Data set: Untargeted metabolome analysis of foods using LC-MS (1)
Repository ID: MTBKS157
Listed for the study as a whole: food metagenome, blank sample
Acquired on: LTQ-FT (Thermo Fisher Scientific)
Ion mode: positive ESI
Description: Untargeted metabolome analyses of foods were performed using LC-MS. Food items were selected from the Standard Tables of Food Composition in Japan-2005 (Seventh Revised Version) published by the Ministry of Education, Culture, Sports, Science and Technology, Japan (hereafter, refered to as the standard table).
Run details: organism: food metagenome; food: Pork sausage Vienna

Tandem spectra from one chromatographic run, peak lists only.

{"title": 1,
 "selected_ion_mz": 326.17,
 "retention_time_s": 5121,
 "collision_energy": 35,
 "data": {"97.9490": 8,"131.0343": 6,"160.9865": 7,"164.9651": 28,"175.0950": 5,"184.9760": 9,"187.0482": 5,"197.2355": 13,"204.1593": 17,"211.1064": 6,"213.0206": 9,"225.0865": 8,"227.1825": 97,"229.2127": 15,"237.2548": 10,"255.1691": 100,"257.1457": 21,"298.2728": 5}}

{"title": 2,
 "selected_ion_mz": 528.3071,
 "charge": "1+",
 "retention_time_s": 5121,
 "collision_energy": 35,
 "data": {"295.1844": 3,"313.3525": 8,"387.4057": 48,"467.3176": 5,"510.1990": 100}}

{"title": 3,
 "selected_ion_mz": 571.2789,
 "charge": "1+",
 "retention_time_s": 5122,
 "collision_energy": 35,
 "data": {"200.9533": 4,"286.1437": 20,"287.2256": 15,"358.1928": 4,"402.1866": 6,"444.3336": 23,"445.2628": 69,"446.3193": 14,"450.3076": 6,"458.3455": 3,"459.2957": 15,"460.2335": 5,"486.4848": 30,"487.2436": 100,"488.2711": 23}}

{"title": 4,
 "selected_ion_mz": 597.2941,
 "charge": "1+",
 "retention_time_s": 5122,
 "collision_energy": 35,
 "data": {"201.1587": 32,"286.2032": 100,"296.3713": 13,"312.1362": 68,"312.7402": 11,"330.1654": 14,"365.2940": 15,"441.3733": 9,"447.5077": 10,"524.1165": 20,"525.3336": 11,"526.0284": 14,"529.4551": 12,"566.3218": 15,"568.3898": 26,"569.4721": 10,"579.2818": 69,"582.3067": 55}}

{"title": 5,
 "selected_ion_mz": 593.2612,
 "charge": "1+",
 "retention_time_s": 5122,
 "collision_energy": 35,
 "data": {"185.1432": 3,"308.2436": 100,"309.2980": 8,"373.7437": 5,"395.3190": 9,"467.2360": 3,"505.4305": 6,"546.6052": 4,"575.2527": 6}}

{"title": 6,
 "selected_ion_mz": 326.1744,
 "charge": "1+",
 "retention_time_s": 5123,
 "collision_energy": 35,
 "data": {"97.9671": 13,"130.8626": 4,"161.0076": 6,"165.1725": 24,"186.9630": 5,"196.9798": 4,"198.9714": 4,"204.2085": 16,"213.1594": 11,"225.1172": 4,"227.0932": 89,"229.1541": 13,"237.0848": 9,"239.1279": 6,"255.0691": 100,"257.1614": 8,"269.2464": 7,"284.0463": 3}}

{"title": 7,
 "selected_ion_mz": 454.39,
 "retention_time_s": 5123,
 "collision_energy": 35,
 "data": {"156.9049": 4,"177.1280": 3,"195.2236": 3,"227.1007": 4,"241.0554": 5,"255.3218": 6,"269.1962": 7,"283.1707": 8,"297.2528": 10,"311.2139": 9,"313.3874": 46,"325.3290": 9,"393.2399": 3,"395.2825": 20,"436.2549": 100}}

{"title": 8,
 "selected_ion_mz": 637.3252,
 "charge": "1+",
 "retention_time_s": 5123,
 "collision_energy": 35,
 "data": {"227.0326": 12,"312.2478": 100,"325.6573": 3,"326.2736": 70,"469.0075": 4,"470.2924": 5,"552.3187": 9,"597.8311": 3,"601.3246": 6,"619.3159": 7,"620.5331": 5}}

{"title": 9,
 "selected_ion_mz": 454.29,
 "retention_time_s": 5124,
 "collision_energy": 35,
 "data": {"241.2918": 4,"255.1164": 6,"269.1795": 7,"275.3022": 6,"283.2212": 8,"297.2116": 7,"311.2464": 9,"313.3176": 38,"325.2576": 5,"339.1324": 6,"393.1226": 4,"395.2229": 20,"436.2896": 100}}

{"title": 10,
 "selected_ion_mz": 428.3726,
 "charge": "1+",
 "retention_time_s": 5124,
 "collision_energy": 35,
 "data": {"249.1655": 3,"267.1465": 26,"368.7735": 5,"369.3909": 100}}

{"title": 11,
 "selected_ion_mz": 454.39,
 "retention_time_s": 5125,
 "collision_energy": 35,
 "data": {"189.2404": 4,"195.1508": 4,"241.1222": 3,"255.2972": 9,"269.3043": 10,"275.3242": 9,"283.0832": 13,"293.3595": 8,"297.1487": 4,"311.1918": 13,"325.4028": 5,"353.0975": 3,"393.0699": 5,"394.6737": 3,"395.4199": 16,"410.4272": 5,"436.2281": 100}}

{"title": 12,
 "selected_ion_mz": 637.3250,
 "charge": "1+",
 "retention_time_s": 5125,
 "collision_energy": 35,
 "data": {"227.0386": 6,"312.2690": 75,"326.2906": 100,"365.2877": 4,"399.3312": 3,"619.2054": 8}}
